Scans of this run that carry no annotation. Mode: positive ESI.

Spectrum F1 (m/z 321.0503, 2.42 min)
195.0023:100 303.1880:20 285.2010:5 165.0194:4 277.1791:4 289.1296:4 275.1934:3 141.0554:3 261.0778:2 279.1200:2

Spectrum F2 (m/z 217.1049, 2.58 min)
217.1072:100 173.1953:15 199.1144:11 189.1514:5 175.9995:4 102.0908:4 158.0498:3 109.0993:2 200.2467:2 126.9867:1

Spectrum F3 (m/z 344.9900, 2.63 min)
262.9691:100 328.2748:6 327.1568:5 271.2340:3 285.1064:3 313.0804:2

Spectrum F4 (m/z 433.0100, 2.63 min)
186.9958:100 104.9924:49 268.9991:17 268.9162:5 133.0863:3

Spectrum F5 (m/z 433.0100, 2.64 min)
268.9994:100 415.2952:17 350.9750:13 416.2614:5

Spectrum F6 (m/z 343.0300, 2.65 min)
261.0957:100 255.1652:73 325.1885:29 211.1230:24 243.1807:22 283.1981:19 181.0657:19 197.0766:17 183.1825:16 213.1585:15

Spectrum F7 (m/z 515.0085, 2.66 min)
186.9958:100 268.9990:47 104.9924:32 268.9164:8

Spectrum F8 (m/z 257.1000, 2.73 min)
239.0734:100 175.0482:93 159.0872:43 211.1566:26 225.1938:23 213.1132:18 197.1557:17 221.1215:12 199.1132:11 169.1170:11

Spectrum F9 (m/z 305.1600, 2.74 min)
287.1627:100 245.0903:37 191.1267:31 223.0392:18 273.1067:17 288.1326:17 217.1594:17 205.0415:15 175.1045:12 259.2109:12

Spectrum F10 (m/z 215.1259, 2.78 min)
215.1248:100 197.1087:56 169.0881:17 187.1996:11 179.2112:7 196.2241:6 173.0924:5 171.2021:5 155.1608:5 165.1369:5

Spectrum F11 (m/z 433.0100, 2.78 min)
186.9959:100 104.9924:48 268.9990:17 268.9159:10 133.0862:9 177.1126:3 415.2519:3 128.9539:2 186.9136:2

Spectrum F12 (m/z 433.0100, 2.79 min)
268.9793:100 415.2609:41 350.9756:21 416.2281:14 373.2254:4 345.1113:4 414.4976:3 186.9811:2

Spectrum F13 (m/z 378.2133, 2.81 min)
115.0757:100 141.0918:78 97.0649:71 99.0439:71 101.0602:70 211.0990:55 111.9396:55 374.0873:54 121.0664:45

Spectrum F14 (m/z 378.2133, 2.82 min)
361.1978:100 360.2955:68 99.0501:49 343.1485:37 157.1654:37 290.2706:36 113.1395:31 318.2080:27 111.1056:27 248.1530:27

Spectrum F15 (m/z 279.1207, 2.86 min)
261.1567:100 191.1067:30 221.1440:23 219.1350:20 233.1570:18 243.1346:17 205.0963:10 251.2062:8 123.1558:7 235.1361:7

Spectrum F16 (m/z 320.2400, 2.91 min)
146.0855:100 303.1628:52 302.2046:18 285.2066:14 175.1532:9 99.0607:8 245.0628:7 97.0866:6 274.2685:6 115.1529:5

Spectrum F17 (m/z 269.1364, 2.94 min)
251.1465:100 209.1320:20 233.2867:17 123.1046:16 223.2098:13 181.2019:12 169.0861:11 211.1947:7 191.2315:6 252.2053:6

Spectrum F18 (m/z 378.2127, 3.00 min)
361.1926:100 99.0133:67 360.2198:66 157.0436:56 115.0633:45 113.0975:33 97.0861:32 123.0650:30 111.0422:26 101.0155:24

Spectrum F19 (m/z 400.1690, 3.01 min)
352.1706:100 400.1746:85 299.1293:71 300.1292:18 269.0439:16 383.2051:15 199.0670:13 382.2923:6 221.2038:5 381.2339:5

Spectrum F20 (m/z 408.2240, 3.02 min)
390.2410:100 391.1498:69 113.0286:68 97.0899:47 115.0307:45 389.2856:45 99.0854:32 373.2115:31 111.0018:30 278.1287:28

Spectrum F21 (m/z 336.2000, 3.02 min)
318.2176:100 97.0644:95 115.0762:79 318.1781:61 123.0802:59 99.0438:58 113.0603:56 222.1483:56 92.0831:45 138.0919:43

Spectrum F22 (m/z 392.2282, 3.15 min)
375.2094:100 374.2686:61 357.0772:44 99.0146:38 113.0181:36 157.0098:31 336.9533:27 97.0394:21 115.1463:15 329.2528:14

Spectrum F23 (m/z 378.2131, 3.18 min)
361.1744:100 360.0952:91 157.1029:61 99.0668:56 97.1297:47 115.1119:38 343.2664:37 248.2248:33 141.1303:25 113.0916:21

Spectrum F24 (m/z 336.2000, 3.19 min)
318.2050:100 319.1674:67 277.2005:36 115.0580:25 101.0553:19 97.0986:14 123.1123:13 131.0801:12 290.3327:12 285.1211:11

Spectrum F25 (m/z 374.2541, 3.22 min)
374.2544:100 146.1179:70 113.0598:34

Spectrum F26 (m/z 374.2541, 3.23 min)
146.1283:100 86.1129:56 357.2144:29 113.0573:19 339.2311:6 329.1781:5 311.2370:3 302.2519:3

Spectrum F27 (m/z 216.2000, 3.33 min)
100.0798:100 198.2263:71 199.2515:66 86.9913:20 181.1990:7 175.1324:5 180.2249:4 114.0575:4 188.1756:3 142.1366:3

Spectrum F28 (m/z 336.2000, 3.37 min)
318.2166:100 319.1177:52 276.2002:16 290.3583:10 285.2374:10 101.1184:9 122.9953:9 277.1798:8 278.1957:7 300.2796:7

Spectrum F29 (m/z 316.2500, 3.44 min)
257.1725:100 85.0229:21 299.1199:17 155.1217:9 298.2665:4 239.1004:3 280.1647:2

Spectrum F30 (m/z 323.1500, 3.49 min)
305.2113:100 263.1263:30 277.1905:19 265.2209:17 287.1743:13 209.0809:12 235.2549:11 223.1494:9 193.0928:9 123.1393:9

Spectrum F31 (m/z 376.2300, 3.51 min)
359.1825:100 157.0463:46 341.1015:39 99.0250:29 113.0640:11 313.1195:10 331.1688:8 115.1187:8 316.2481:7 299.1513:7

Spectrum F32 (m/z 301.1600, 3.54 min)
240.2323:100 255.1135:64 283.1705:25 283.0635:20 283.2068:20 255.2827:15 249.2466:14 160.1341:12

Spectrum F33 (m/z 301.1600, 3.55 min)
283.1245:100 301.1633:82 255.1852:31 284.1055:30 241.0863:26 240.2760:16 213.0352:12 259.1015:12 227.1376:10 243.1339:10

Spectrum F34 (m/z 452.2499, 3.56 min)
434.3198:100 113.0648:63 435.2914:60 99.0240:58 433.3816:46 123.0663:37 418.3485:36 111.0838:34 157.1492:33 97.0831:29

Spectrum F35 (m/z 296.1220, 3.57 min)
279.2025:100 278.2234:51 277.2120:47 261.2168:14 253.1106:6 260.2071:6 123.0765:5 243.2197:5 279.8149:4 235.1582:4

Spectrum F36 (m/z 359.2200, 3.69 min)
341.1739:100 342.2396:47 299.2189:30 313.2064:25 271.1210:18 255.2758:13 323.2531:12 301.2401:12 314.3694:12 331.2760:12

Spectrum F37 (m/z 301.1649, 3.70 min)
240.2362:100 211.7535:80 196.8749:77 141.9935:75 253.1216:72 159.9756:65 117.0322:61 115.9553:60

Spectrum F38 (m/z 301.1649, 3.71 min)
283.2498:100 284.1403:41 241.1457:40 255.1358:39 273.2519:18 257.0870:17 243.2136:13 259.3074:11 183.1715:9 175.1913:7

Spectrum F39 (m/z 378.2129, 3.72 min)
360.2148:100 361.1995:83 99.0682:74 97.0284:51 248.2317:34 157.1762:33 113.1403:31 123.0487:24 101.1206:22 343.2729:20

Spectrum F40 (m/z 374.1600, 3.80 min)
374.1566:100 176.0822:24 177.0859:4 148.0506:1

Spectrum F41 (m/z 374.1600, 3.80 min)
374.1564:100 357.1774:19 176.0649:6 339.1176:5 356.2822:4 297.1194:3 329.2500:3 311.2448:2 177.1545:2 169.1951:2

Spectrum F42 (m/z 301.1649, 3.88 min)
283.2316:100 241.1420:35 284.1339:31 255.0878:26 240.2621:18 273.2590:12 243.1969:12 259.1373:11 213.1744:10 227.1952:10

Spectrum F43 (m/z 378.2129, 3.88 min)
360.2472:100 361.2607:88 99.0763:73 115.0791:48 113.0376:46 248.2215:40 343.2681:34 157.1142:31 101.0900:25 123.0998:22

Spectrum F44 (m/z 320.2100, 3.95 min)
99.0440:100 159.0651:90 97.0645:80 115.0753:72 113.0597:65 123.0805:43 101.0593:38 169.0865:36 302.2188:30 127.0753:28

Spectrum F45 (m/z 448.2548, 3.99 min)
431.2565:100 413.1263:36 430.3344:36 318.1975:34 169.1641:23 115.1506:16 403.2175:15 385.1756:14 99.0255:14 157.1011:14

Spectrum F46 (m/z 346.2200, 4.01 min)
329.2209:100 328.2470:15 301.2382:13 283.1823:8 113.0677:7 311.1667:7 295.2377:5 97.0656:5 269.1120:5 314.1749:4

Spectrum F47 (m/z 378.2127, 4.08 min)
361.1712:100 360.3084:98 99.0534:69 157.1286:62 115.0983:52 97.0816:46 248.1318:35 123.0752:35 111.0401:34 343.1974:29

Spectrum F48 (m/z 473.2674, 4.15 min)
455.3166:100 456.3710:81 437.4353:24 343.1993:24 413.2448:21 427.3500:20 415.3271:17 454.3728:17 329.2041:16 438.2958:15

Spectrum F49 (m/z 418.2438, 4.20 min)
245.0937:100 123.0803:77 99.0439:53 277.1795:45 331.2160:45 383.2965:43 97.0649:43 291.2463:37 398.9088:36 142.8718:33

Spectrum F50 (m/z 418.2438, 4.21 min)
401.1621:100 402.1767:57 359.1253:25 384.1504:16 373.2550:14 361.2333:13 383.2741:13 331.2849:11 375.2927:10 289.1794:9

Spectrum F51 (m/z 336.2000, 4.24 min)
318.2317:100 319.1741:50 301.1877:16 300.2490:13 97.0908:11 113.0841:10 101.0945:10 248.2459:9 131.0823:8 99.0973:8

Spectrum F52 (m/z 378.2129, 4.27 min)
360.2401:100 99.0831:95 361.1629:83 157.0974:75 97.1263:60 141.0798:50 101.0736:48 115.1354:47 123.0857:43 248.1471:43

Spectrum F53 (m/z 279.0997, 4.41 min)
261.2016:100 243.2005:17 233.2090:11 219.1627:11 221.1559:9 123.1499:8 262.1849:6 205.1273:5 151.1888:5 237.2114:5

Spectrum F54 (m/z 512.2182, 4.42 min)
495.3296:100 494.4161:19 503.2422:14 477.3718:7 454.3714:6 493.3340:6 451.3380:5 467.2999:5 452.2971:4 382.1583:4

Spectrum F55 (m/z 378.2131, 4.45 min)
361.1425:100 360.2488:97 99.0674:66 157.0754:44 97.1273:42 115.0591:41 248.1736:40 141.1232:40 123.0596:33 101.0771:31

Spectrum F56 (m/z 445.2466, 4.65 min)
427.2187:100 428.2325:61 429.1574:31 409.2721:20 385.2115:19 436.7918:16 387.2650:14 399.3446:10 400.2177:10 410.2615:9

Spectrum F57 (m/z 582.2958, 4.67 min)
495.1365:100 582.3024:26 565.4174:23 564.3422:21 489.0187:10 547.2662:10 524.3073:9 522.3492:7 452.2614:7 523.5212:6

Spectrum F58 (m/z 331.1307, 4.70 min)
275.0441:100 175.0277:68 231.0500:42 313.1862:26 227.1414:10 83.0752:10 314.1217:8 181.1004:7 253.0093:6 101.0995:5

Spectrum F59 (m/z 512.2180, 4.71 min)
184.0737:100 104.1070:38 133.0860:11 494.3244:7 209.0779:7 123.0415:6 223.0947:5 231.1742:3 339.1828:3 267.1218:3

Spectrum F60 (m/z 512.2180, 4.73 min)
495.3150:100 494.3732:58 503.1836:16 493.4057:14 454.3042:13 477.3058:13 435.4380:12 450.5268:12 184.1009:11 467.3369:11

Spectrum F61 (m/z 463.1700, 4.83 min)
463.1768:100 445.3047:12 407.1107:9 274.9949:4 446.2549:3 444.4352:3 403.1272:3 427.1878:2 351.0833:2 375.2093:2

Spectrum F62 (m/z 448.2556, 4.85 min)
431.2530:100 430.4017:47 391.1337:44 355.6949:43 413.0259:43 318.1663:42 392.1603:35 169.0734:30 353.2320:28 99.0745:20

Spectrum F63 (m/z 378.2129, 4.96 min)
360.3997:100 361.1534:92 378.2176:87 99.1021:79 115.0849:71 157.0666:62 248.2015:55 97.0581:50 141.1516:46 111.1275:41

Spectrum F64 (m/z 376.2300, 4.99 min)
359.1968:100 157.0320:56 341.2110:40 99.0590:33 358.3863:25 320.1178:22 151.1034:14 113.0622:10 299.1551:10 97.0780:10

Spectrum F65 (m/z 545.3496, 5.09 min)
487.8905:100 527.3748:98 478.3411:78 528.3066:70 485.2649:34 423.3904:26 468.4362:24 415.3054:21 510.4098:21 526.5117:17

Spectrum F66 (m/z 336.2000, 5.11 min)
318.2672:100 319.2059:37 301.1437:10 115.0871:10 278.2784:9 123.1510:9 248.1886:9 276.2298:9 111.1229:8 99.1099:7

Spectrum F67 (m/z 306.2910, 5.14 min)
289.1402:100 288.2853:57 243.1438:17 271.1635:13 207.2127:10 169.1525:9 246.2394:9 270.3212:7 123.1241:6 249.1238:6

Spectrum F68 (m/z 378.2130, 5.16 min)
361.1790:100 360.2517:98 99.0394:60 115.0982:51 157.1514:38 248.1627:37 113.1458:35 97.0984:34 123.0749:29 318.2021:26

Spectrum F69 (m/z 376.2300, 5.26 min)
359.2091:100 320.1451:53 157.0598:53 341.1241:43 99.0526:37 358.3938:24 319.1183:22 97.0506:14 113.0493:11 115.0984:8

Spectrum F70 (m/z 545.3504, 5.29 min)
536.1670:100 478.3152:57 536.9561:24 527.4085:16 528.3044:9 526.7275:8 321.9915:8 485.1374:5 479.0878:5 498.4193:5

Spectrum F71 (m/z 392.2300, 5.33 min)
375.2113:100 374.3029:91 157.1400:32 357.2376:25 99.0992:23 97.0887:19 373.3182:17 115.0864:15 329.3026:13 101.1413:12

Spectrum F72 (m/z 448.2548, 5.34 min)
431.2196:100 430.3358:39 318.1938:34 403.3129:31 413.3167:24 169.0679:24 115.0342:18 371.1696:18 123.0435:17 429.4254:15

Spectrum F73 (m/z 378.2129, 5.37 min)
361.2212:100 99.0288:86 360.2840:77 115.1086:52 157.1416:45 113.0770:32 123.1361:28 248.1563:28 343.2156:26 101.0614:26

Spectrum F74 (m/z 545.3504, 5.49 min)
527.4142:100 528.3783:74 478.3504:62 445.1135:56 273.3158:44 458.9799:36 444.2693:31 509.4536:28 510.3328:23 526.6041:22

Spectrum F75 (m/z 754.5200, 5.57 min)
133.0862:100 277.2168:50 754.5090:44 278.2202:43 134.0896:32 234.1941:24 233.1904:23 279.2232:23 177.1125:22 165.0912:18

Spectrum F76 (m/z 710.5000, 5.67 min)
133.0862:100 278.2197:49 277.2165:45 177.1122:29 134.0894:24 233.1906:23 234.1938:19 165.0914:17 121.0650:16 279.2230:14

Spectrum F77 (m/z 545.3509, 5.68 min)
273.2625:100 272.2594:70 274.2651:64 133.0862:16 184.0740:14 123.0416:13 527.3414:9 528.0490:8 486.2644:7 282.7163:7

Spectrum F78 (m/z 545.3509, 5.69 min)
545.3441:100 273.2563:96 272.2590:89 527.3491:36 445.2977:31 446.2428:19 528.3040:16 274.2538:14 484.9570:9 457.3063:8

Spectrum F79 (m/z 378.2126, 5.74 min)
360.2475:100 361.1681:95 99.0280:58 157.0267:55 113.0203:37 248.1343:36 97.0459:36 141.0146:25 101.0433:24 359.3683:24

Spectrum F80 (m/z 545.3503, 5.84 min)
527.3830:100 528.4205:37 536.3204:37 485.2003:25 510.2856:21 537.0333:21 444.7717:21 526.7197:18 487.3260:12 447.2025:11

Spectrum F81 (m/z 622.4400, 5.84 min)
133.0862:100 278.2202:51 277.2169:51 134.0892:36 177.1122:32 279.2231:28 605.4177:23 165.0910:21 233.1908:20 234.1933:18

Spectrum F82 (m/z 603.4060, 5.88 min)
545.4221:100 491.2978:25 277.2292:15 321.2616:14 559.4219:10 515.3755:9 585.5073:7 177.0946:6 544.7903:5 299.2167:4

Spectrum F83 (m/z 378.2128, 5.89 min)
378.2120:100 360.2833:71 361.2396:61 115.0445:45 157.1259:38 123.1630:34 141.1154:33 97.0843:32 113.0593:31 101.0719:25

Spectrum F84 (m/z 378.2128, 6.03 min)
360.2068:100 361.2616:79 99.0456:66 157.0400:52 113.0794:41 248.1967:40 115.1211:34 101.1243:26 111.0990:24 359.3493:24

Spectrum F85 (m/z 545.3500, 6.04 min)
526.4313:100 527.3928:90 528.4680:24 184.0916:17 510.3734:14 485.3416:13 487.3231:10 415.1047:9 509.4331:8 185.1981:7

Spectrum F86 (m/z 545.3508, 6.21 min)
527.4122:100 528.4263:46 471.5701:17 485.3095:17 472.4679:16 473.2078:16 510.3896:15 457.2586:14 487.4641:12 501.3620:12

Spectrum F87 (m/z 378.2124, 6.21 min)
360.3259:100 361.2965:83 97.0804:52 157.1305:51 99.1143:49 115.0788:46 113.1400:34 248.1551:33 141.1652:25 343.2848:23

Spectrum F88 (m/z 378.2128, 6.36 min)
360.2667:100 378.2143:96 361.2460:60 99.0508:58 157.1641:37 115.1174:31 111.0749:30 113.0445:24 248.1954:21 141.1031:20

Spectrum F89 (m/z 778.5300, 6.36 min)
133.0862:100 177.1125:38 102.0675:16 124.0808:12 131.0705:8 221.1385:8 155.0993:8 199.1256:6 175.0968:6 146.0941:5

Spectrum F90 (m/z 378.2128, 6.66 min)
360.3175:100 361.3098:84 99.0894:47 157.0519:36 113.0695:36 115.1062:34 141.0729:33 123.1479:29 359.3983:29 101.1153:27

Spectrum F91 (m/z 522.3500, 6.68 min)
184.0737:100 185.0775:39 186.0781:28 104.1069:4 504.3378:3 522.3535:3

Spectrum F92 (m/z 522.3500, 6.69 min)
504.3418:100 184.0674:75 185.0655:34 503.3771:22 186.0608:22 502.4063:4 413.4664:3

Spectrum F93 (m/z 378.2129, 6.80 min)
360.3158:100 361.1699:97 99.0242:65 157.0531:54 115.1548:45 248.2721:45 123.1494:42 97.0207:40 113.1444:39 111.0607:29

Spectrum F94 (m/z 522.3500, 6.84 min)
184.0738:100 104.1070:41 185.0773:37 186.0780:26 522.3468:17 105.1103:13 504.3365:9 339.2818:2

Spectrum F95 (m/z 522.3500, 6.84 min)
504.3473:100 503.3893:53 184.0897:27 185.0764:10 186.1415:6 502.3286:4

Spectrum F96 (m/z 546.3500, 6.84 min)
184.0736:100 104.1070:39 185.0772:37 186.0782:22 546.3453:18 105.1101:11 528.3367:10

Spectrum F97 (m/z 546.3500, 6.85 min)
528.3630:100 527.4274:70 529.3824:49 184.0799:28 185.0857:9 186.0828:4 526.3973:4 434.3422:2

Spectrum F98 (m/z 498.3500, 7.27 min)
184.0706:100 480.3684:94 479.3941:74 185.0667:38 186.0453:19 481.3470:2

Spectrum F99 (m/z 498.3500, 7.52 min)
479.3595:100 184.0913:23 480.2996:18 185.1003:7 104.1215:6 105.1051:2

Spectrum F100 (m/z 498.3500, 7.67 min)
480.4004:100 479.4007:86 184.0689:36 185.0736:13 104.1074:11 478.5469:6 186.0550:5 105.1146:5

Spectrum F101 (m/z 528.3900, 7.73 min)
184.0737:100 528.3940:47 104.1070:43 510.3836:12 258.1110:2 345.3275:2

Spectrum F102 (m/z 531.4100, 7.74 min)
184.0738:100 104.1071:39 185.0774:32 186.0781:21 105.1103:11 513.3959:10 512.3933:4

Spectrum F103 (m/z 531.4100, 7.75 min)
512.4460:100 513.3947:60 184.0863:30 531.4131:21 185.0774:10 511.7433:5 186.0924:4

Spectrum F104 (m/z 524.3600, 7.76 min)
505.4004:100 506.3590:42 184.0793:27 185.0698:8 504.4911:2 186.0898:2

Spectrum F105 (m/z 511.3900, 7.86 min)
452.3493:100 493.3537:25 184.0864:17 492.3647:16 451.3683:8 453.4276:6 494.4105:5

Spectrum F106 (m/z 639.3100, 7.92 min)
583.2500:100 527.1872:31 582.2470:27 639.3126:16 526.1848:16 394.0902:9 395.0925:7 393.0866:5 338.0276:3 337.0241:3

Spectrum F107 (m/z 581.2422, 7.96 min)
525.3354:100 526.1036:42

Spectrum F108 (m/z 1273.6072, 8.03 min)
581.2437:100 525.1809:31 637.3063:22 393.0873:10 337.0237:5 469.1201:2

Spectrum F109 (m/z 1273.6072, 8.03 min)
637.3006:100 581.2458:37 525.1887:12

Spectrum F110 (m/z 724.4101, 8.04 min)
706.4121:100 707.5414:69 675.1093:51 638.4025:50 689.5910:43 574.5463:34 578.3385:34 637.3754:28 665.4749:28 593.4395:27

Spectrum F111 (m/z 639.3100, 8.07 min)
583.2502:100 527.1876:30 582.2473:23 639.3129:16 526.1852:14 394.0906:7 395.0925:7 393.0869:4 338.0278:3 525.1763:3

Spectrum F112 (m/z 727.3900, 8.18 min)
669.3325:100 727.3859:44 613.2697:33 369.1833:8 557.2096:2

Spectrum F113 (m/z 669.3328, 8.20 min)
369.1837:100 613.2714:82 557.2087:53 669.3337:33 313.1210:32 181.0266:21 283.1105:13 245.0946:8 501.1451:4 189.0317:4

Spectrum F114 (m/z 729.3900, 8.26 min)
671.3972:100 670.3807:49 669.4539:7

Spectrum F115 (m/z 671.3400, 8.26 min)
370.1870:100 614.2736:91 369.1835:74 615.2773:69 558.2112:57 559.2134:36 181.0265:35 371.1896:35 671.3398:34 313.1207:31

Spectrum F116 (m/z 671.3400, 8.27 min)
614.4406:100 615.2800:42 613.6823:21 558.2535:6 370.2294:5 369.2299:4 559.2655:3

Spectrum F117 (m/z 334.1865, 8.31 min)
317.1448:100 316.2589:84 101.0834:34 169.1758:27 97.1000:26 215.1224:23 171.1479:23 113.0753:21 149.1758:20 157.0646:17

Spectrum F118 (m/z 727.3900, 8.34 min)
669.3325:100 613.2693:32 727.3860:32 369.1829:8 525.1680:3 383.1695:3 408.0683:3 171.8739:3 172.8593:3 395.7874:3

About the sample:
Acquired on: LTQ Velos ETD
Sample: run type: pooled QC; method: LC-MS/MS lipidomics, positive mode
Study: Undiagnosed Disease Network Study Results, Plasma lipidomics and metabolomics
